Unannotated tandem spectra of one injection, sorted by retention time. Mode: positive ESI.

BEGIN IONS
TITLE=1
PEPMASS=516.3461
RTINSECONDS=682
178.0486 999
238.0701 443
160.0384 395
134.0592 343
196.0596 189
132.0444 83
239.0723 79
179.0547 66
144.0527 57
135.0638 52
161.0357 39
257.2649 34
236.9409 33
111.0839 30
197.0597 30
218.9058 28
283.2607 28
284.2598 27
332.2323 26
106.0660 23
185.0030 22
105.0731 22
98.9734 22
153.0353 22
181.0701 21
227.1812 21
340.1147 21
271.9987 21
220.0545 20
END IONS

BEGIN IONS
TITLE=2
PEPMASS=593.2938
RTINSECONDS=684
533.2495 999
534.2608 426
447.2141 240
492.2459 206
461.2359 191
460.2223 165
104.1069 163
534.2175 141
591.4551 102
564.2227 94
487.2481 81
282.2192 78
506.2229 77
519.2387 75
591.3842 72
352.2527 70
520.2333 70
184.0702 63
188.1507 58
279.1103 58
403.2780 58
505.2188 58
473.2253 57
161.1286 56
95.0823 56
321.2345 55
565.2592 54
493.2606 53
535.2566 53
245.2298 53
476.2395 53
217.1752 52
253.1328 50
147.1234 49
325.1198 49
432.1866 48
END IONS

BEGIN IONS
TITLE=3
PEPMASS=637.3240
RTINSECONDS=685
581.2380 999
393.0850 490
337.0213 444
525.1774 435
582.2421 319
526.1794 118
469.1142 108
147.1164 95
394.0891 85
239.0458 71
338.0256 62
583.2462 60
470.1257 30
295.1075 27
527.1805 25
582.1813 22
413.0592 22
148.1204 21
227.0455 21
189.1600 19
163.0165 19
525.0879 13
240.0509 13
283.1100 13
355.0362 12
133.0992 12
161.1313 12
175.0128 11
351.1585 11
177.0550 11
449.1447 10
END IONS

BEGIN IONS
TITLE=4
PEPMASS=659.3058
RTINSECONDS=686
373.2663 999
335.2661 972
281.2544 900
345.2107 855
336.2508 846
581.2740 837
614.2783 810
184.8920 756
299.2680 756
350.1703 747
391.1620 738
656.4688 720
253.0772 702
339.2835 693
END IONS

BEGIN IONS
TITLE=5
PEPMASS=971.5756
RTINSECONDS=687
335.2538 999
659.2772 234
336.2562 160
335.2186 110
335.1626 36
341.2946 36
END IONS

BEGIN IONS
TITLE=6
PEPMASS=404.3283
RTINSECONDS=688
120.0794 999
166.0861 166
103.0523 92
121.0828 86
167.0889 73
135.9703 70
117.9549 52
121.0622 49
131.0453 48
149.0622 38
119.9508 37
95.0849 36
373.9628 33
277.1180 30
209.0835 27
293.2360 27
128.9483 25
179.9723 23
END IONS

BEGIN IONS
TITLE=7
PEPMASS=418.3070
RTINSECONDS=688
136.0381 999
152.0319 354
154.0522 317
232.0965 238
400.2799 211
108.0424 195
236.0932 188
246.1152 166
138.0552 165
109.0988 161
278.1339 148
218.0892 131
164.0305 118
137.0406 114
204.0659 108
110.0636 97
180.0260 93
290.1897 86
306.1671 84
358.2455 82
255.2072 79
161.1301 77
177.1570 75
264.1242 75
144.9737 73
163.1468 72
195.0661 72
175.1208 71
235.1127 70
192.0709 69
134.0214 68
153.0491 66
362.2361 65
274.1439 64
149.0230 64
165.1380 63
END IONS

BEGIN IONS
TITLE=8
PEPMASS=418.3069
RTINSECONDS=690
136.0379 999
152.0336 317
154.0494 206
218.0806 157
180.0285 150
260.1267 129
222.0755 118
232.0964 117
108.0421 116
204.0633 114
264.1230 88
236.0924 87
137.0413 74
250.1034 71
246.1091 70
288.1600 70
400.2864 65
292.1555 59
362.2332 58
110.0587 57
149.1280 56
278.1370 56
265.2531 55
109.0990 54
138.0514 52
107.0840 46
164.0316 46
219.0809 44
135.1154 41
401.2953 41
220.0930 40
234.1111 38
348.2124 38
316.1855 38
233.1025 37
134.0222 36
END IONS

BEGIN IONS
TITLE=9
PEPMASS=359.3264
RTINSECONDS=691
95.0842 999
109.0998 535
123.1147 195
81.0668 129
281.2786 107
97.1030 94
96.0851 82
111.1167 76
82.0730 62
110.1001 62
151.1455 55
79.0492 47
93.0708 36
263.2733 36
207.2148 35
85.0931 30
94.0575 27
123.0883 25
137.1340 25
124.1168 25
116.9860 23
183.0279 23
END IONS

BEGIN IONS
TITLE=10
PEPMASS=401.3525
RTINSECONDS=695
137.0584 999
177.0900 326
191.1053 120
163.0742 108
138.0621 91
109.0634 60
178.0939 44
151.0742 38
149.0956 30
121.0638 25
192.1072 16
111.1156 12
END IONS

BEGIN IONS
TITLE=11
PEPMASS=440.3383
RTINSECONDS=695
158.0332 999
305.2796 735
199.0703 143
160.0504 130
306.2856 103
159.0359 60
176.0436 53
438.2005 43
422.3226 42
303.2662 40
423.3159 39
176.9836 39
165.0885 35
353.2382 33
425.3080 32
437.1971 30
217.0809 29
121.1002 28
188.0665 25
232.0707 25
172.9884 23
207.1751 23
340.2462 23
174.9939 22
209.0695 22
135.1185 21
END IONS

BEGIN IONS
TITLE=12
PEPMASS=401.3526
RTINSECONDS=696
137.0582 999
177.0899 320
191.1057 121
163.0744 117
138.0622 72
109.0633 53
151.0739 39
178.0935 35
149.0945 24
121.0639 20
192.1088 13
164.0769 12
END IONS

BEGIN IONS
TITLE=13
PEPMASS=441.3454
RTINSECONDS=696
158.0326 999
305.2804 670
306.2852 207
199.0706 162
160.0489 131
159.0372 129
165.0906 74
176.0441 67
200.0757 67
137.0567 44
422.3051 36
307.2829 33
205.1198 32
175.1467 31
135.1219 27
423.3297 26
191.0072 26
149.1292 24
185.0818 24
END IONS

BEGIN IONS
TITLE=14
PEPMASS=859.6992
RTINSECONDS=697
441.3315 999
440.3237 527
442.3349 268
857.6562 200
443.3378 33
856.6439 31
598.4210 21
599.4219 12
305.2808 10
END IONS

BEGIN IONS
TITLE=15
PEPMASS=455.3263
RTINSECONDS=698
173.0197 999
174.0237 145
175.0332 64
165.0925 56
305.2806 56
153.9929 51
437.2938 44
175.0122 42
331.2093 40
295.2959 37
210.8764 36
181.0818 34
171.1205 32
205.1220 31
110.1100 31
228.9291 29
438.3259 29
282.9269 28
109.0985 27
135.1142 27
189.0035 25
END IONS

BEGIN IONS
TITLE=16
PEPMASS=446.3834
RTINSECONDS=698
165.0902 999
177.0897 147
205.1198 143
191.1071 120
166.0954 107
331.2143 91
203.1064 85
167.0726 77
137.0961 71
163.1102 68
139.0748 52
151.0741 49
149.0928 48
189.0920 48
175.1101 42
231.1373 41
219.1399 39
161.0971 37
192.1078 37
189.1303 37
217.1205 34
313.2029 33
177.1276 31
215.1424 30
187.1115 28
165.0554 27
95.0877 27
180.1081 26
295.1879 26
179.0658 25
332.2202 25
219.0913 23
186.0990 22
138.0976 22
173.1321 22
164.1121 21
END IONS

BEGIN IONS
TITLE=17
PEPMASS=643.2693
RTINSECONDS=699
641.5146 999
359.2520 885
460.7908 803
641.4095 537
640.4233 502
89.0578 427
360.2583 354
177.1259 349
354.2068 340
161.1337 336
613.2580 336
END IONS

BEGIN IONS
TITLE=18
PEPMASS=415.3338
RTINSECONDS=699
253.1942 999
271.2058 680
136.0389 400
152.0341 323
157.0992 323
159.1181 282
121.1001 275
413.3152 269
272.2087 232
133.0987 213
197.1302 207
254.1980 174
175.1128 173
147.1163 156
109.0989 136
119.0840 131
187.1233 120
225.1626 118
154.0476 115
331.2083 112
232.0975 111
131.0865 104
125.0941 100
135.1156 99
171.1163 99
177.0934 99
137.0598 98
108.0451 93
158.1057 93
400.2847 91
306.1718 90
107.0840 89
224.1545 89
297.1936 87
285.2256 85
211.1428 85
END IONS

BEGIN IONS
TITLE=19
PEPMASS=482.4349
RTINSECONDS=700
85.0279 999
187.0377 689
202.0554 432
467.3454 337
205.1962 325
177.0921 322
227.1024 319
109.1030 303
145.1049 245
137.0565 239
479.4017 239
175.1402 236
END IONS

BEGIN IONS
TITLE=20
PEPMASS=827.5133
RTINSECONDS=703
381.3154 999
519.2947 834
520.2921 354
469.3285 287
184.0731 241
566.5557 239
349.2784 203
549.2830 203
550.2625 201
98.9830 197
155.0560 197
339.2710 197
470.3228 176
331.1765 166
379.2956 165
260.1761 161
549.2267 161
399.3262 159
419.3010 155
519.2308 153
255.2097 151
415.3085 151
208.9898 149
173.1256 147
END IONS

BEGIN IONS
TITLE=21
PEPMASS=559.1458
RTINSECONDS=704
300.0622 999
225.0420 854
301.0604 666
287.0157 655
356.0657 612
285.0053 521
227.0336 456
226.0467 453
357.0679 449
282.0442 391
224.0597 366
177.1626 344
221.1512 340
281.0517 326
165.0246 315
369.2141 311
169.0533 308
297.9170 308
544.1699 308
223.0679 297
283.0344 290
82.9458 279
END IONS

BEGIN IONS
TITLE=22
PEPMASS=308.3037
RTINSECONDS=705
252.2305 999
184.2056 291
95.0864 289
126.0913 286
109.1050 268
218.8640 229
197.1711 225
97.1019 211
165.1667 211
123.1150 204
182.1506 188
105.0705 186
112.0781 186
122.0965 179
END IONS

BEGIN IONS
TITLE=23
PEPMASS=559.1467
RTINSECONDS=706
357.0681 999
227.0426 956
287.0071 914
301.0552 720
226.0441 656
225.0536 590
224.0577 567
299.0493 513
223.0602 465
285.0128 371
355.0668 371
359.0659 361
356.0713 326
286.0119 312
302.0667 305
358.0709 290
373.1003 260
286.9568 248
303.0594 248
207.0301 246
361.0290 231
283.0482 229
298.0414 220
557.4095 220
282.0577 210
288.0000 198
END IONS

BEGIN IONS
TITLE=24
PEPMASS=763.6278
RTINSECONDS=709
379.2809 999
407.3115 441
380.2832 233
408.3160 138
250.1771 117
355.2604 88
357.2766 75
184.0702 47
373.2737 45
309.2558 44
379.2263 40
236.1595 36
221.1753 36
391.2825 26
266.1710 24
358.2763 17
381.2841 17
337.2599 17
164.1014 15
311.2701 15
409.3076 13
181.1213 13
404.2918 12
356.2616 12
149.1325 12
192.1366 12
251.1765 12
145.0986 11
310.2675 11
END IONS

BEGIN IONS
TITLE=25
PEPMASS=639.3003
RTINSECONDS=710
565.2384 999
465.2289 371
566.2438 259
580.2611 246
607.2499 138
480.2477 128
481.2494 111
503.2494 111
567.2513 97
581.2714 96
479.2466 82
137.1332 79
565.1743 78
149.1324 71
566.1716 70
283.1450 68
547.2172 67
283.1175 64
521.2449 60
311.8523 56
177.0560 55
285.1212 55
339.1986 54
193.0533 52
281.1700 52
END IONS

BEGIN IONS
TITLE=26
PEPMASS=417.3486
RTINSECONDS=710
255.2100 999
273.2228 627
161.1320 559
173.1301 156
147.1161 155
256.2123 146
177.0926 119
274.2199 108
189.0043 104
137.0557 88
145.0996 80
95.0859 76
109.1015 74
149.0981 69
136.0355 68
209.0221 67
154.0469 65
162.1301 61
161.1066 60
417.3431 60
186.0967 59
119.0854 55
136.1210 55
185.0131 51
176.0846 48
151.0709 46
199.1408 46
171.0364 45
275.2284 45
347.1866 44
399.2849 44
253.2003 42
217.0422 42
152.0381 41
END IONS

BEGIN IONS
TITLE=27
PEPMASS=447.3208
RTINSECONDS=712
149.0949 999
150.1005 140
387.2874 119
189.1268 99
165.0912 76
166.0928 73
388.2854 64
95.0751 43
217.1524 40
135.1157 39
175.1091 39
123.1188 38
105.0643 36
136.0408 35
191.1797 33
275.1534 33
362.2328 32
225.1592 31
171.1166 29
151.1416 27
END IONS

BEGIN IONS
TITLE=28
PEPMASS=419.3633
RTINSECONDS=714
137.0585 999
177.0900 907
191.1056 316
163.0753 192
138.0650 150
178.0948 89
136.0510 71
400.3320 61
149.0958 52
192.1103 51
109.0633 43
150.0669 40
121.0635 31
153.0530 31
273.2196 30
151.0736 23
152.0345 22
401.3293 20
205.1229 19
175.0761 19
255.2091 18
161.0595 18
149.0585 15
162.0661 14
139.0685 13
165.0906 12
109.0998 12
176.0801 12
147.1120 12
108.0569 11
256.2138 11
123.1156 11
131.0846 11
91.0534 10
END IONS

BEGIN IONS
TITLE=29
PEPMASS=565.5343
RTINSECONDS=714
265.2518 999
247.2416 551
121.0993 290
135.1150 281
149.1308 207
163.1469 200
266.2560 179
177.1632 177
191.1786 160
248.2452 145
109.1001 144
97.1006 121
111.1158 116
139.1099 115
95.0832 109
153.1270 106
195.1738 106
125.0943 94
529.4975 94
181.1575 86
107.0835 76
123.1165 76
167.1410 71
205.1939 68
209.1897 68
165.1635 68
93.0694 59
111.0797 59
151.1463 58
213.1837 48
137.1315 47
136.1192 47
530.5009 44
81.0687 41
283.2623 40
179.1815 38
END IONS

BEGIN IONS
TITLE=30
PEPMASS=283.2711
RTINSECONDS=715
107.0842 999
121.0998 685
135.1145 590
93.0691 535
109.0999 450
95.0838 371
149.1310 338
97.0631 283
111.0782 253
97.0993 229
125.0947 226
247.2426 189
139.1112 164
153.1268 159
83.0855 153
91.0525 149
191.1814 144
163.1479 143
108.0899 140
123.1159 123
105.0675 119
81.0678 109
111.1157 98
102.0930 91
88.0750 89
177.1630 88
122.1074 88
195.1735 88
150.1338 83
94.0719 76
116.1056 76
144.1323 75
92.0582 53
248.2386 52
147.1166 51
205.1977 51
END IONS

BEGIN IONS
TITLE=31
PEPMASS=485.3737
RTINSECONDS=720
483.3430 999
482.3638 161
482.3998 115
187.0284 74
211.9106 70
END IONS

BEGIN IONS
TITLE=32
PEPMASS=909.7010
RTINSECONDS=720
485.3597 999
447.3065 397
486.3616 266
483.3419 155
448.3162 150
487.3438 101
405.2953 72
263.1688 52
907.6003 49
485.3000 46
225.0673 44
447.2418 42
END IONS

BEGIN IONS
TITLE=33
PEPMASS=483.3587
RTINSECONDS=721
481.3585 999
155.9924 192
468.3193 183
168.1022 168
210.9533 168
292.9561 168
END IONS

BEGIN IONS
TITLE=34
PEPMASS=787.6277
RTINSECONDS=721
405.2971 999
184.0728 444
406.2996 309
785.4812 179
407.3054 78
403.2825 61
405.2416 57
491.2683 35
185.0765 29
86.0952 28
492.2680 25
360.3186 24
405.1867 19
259.2092 19
401.3026 18
275.1943 17
401.2744 17
345.2797 16
535.2736 15
486.3541 15
179.1059 13
514.3523 13
209.1563 12
235.2453 12
END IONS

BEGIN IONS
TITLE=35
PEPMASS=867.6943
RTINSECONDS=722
485.3620 999
486.3581 261
483.3485 230
487.3676 79
405.3103 72
481.3518 63
406.3307 48
327.2243 47
482.3656 38
END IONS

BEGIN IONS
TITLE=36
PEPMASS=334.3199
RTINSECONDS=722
151.1095 999
107.0864 789
154.1229 541
98.0593 449
93.0680 406
109.1017 359
306.3116 346
95.0881 318
218.8681 318
123.1155 316
149.0983 307
152.1088 305
166.1189 297
136.1177 260
149.1277 223
278.2485 221
188.1124 208
139.0995 206
104.9760 198
138.0878 196
126.0932 193
81.0718 181
196.1631 181
280.2485 174
170.1450 172
162.1271 166
END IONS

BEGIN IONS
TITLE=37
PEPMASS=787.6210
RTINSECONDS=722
405.2956 999
184.0728 571
406.3011 233
785.4833 146
403.2813 78
407.3056 48
105.0696 45
186.0722 42
405.2251 36
785.1339 35
185.0772 33
360.3181 32
195.0596 24
312.2939 24
104.0445 23
784.4599 23
486.2741 23
180.1531 21
404.2784 20
176.0049 19
261.1475 18
END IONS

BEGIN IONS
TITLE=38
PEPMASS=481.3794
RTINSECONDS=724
140.9825 999
158.9926 911
184.0083 891
300.9496 813
357.2326 774
296.1344 754
END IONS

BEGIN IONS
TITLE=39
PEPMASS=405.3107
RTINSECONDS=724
137.0579 999
339.2186 766
121.0995 580
225.0435 478
257.0859 381
340.2286 368
357.2373 360
125.0246 347
243.1007 339
311.2640 334
END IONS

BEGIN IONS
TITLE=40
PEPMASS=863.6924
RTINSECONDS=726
481.3653 999
482.3649 292
405.2982 105
483.3618 81
485.3586 50
406.3018 24
482.3037 17
484.3387 17
479.3403 16
361.1980 15
305.2812 14
297.1157 13
486.3666 13
481.1230 12
470.1144 12
415.0479 12
383.1712 11
378.2089 11
483.2099 11
861.5280 11
282.0030 11
197.0581 10
362.1952 10
481.1828 10
335.1967 10
END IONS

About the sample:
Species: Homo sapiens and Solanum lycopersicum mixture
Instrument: maXis
Material: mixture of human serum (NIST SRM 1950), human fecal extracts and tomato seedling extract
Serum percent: 20
Extract: 70/30 methanol/water, SPE Oasis HLB
Data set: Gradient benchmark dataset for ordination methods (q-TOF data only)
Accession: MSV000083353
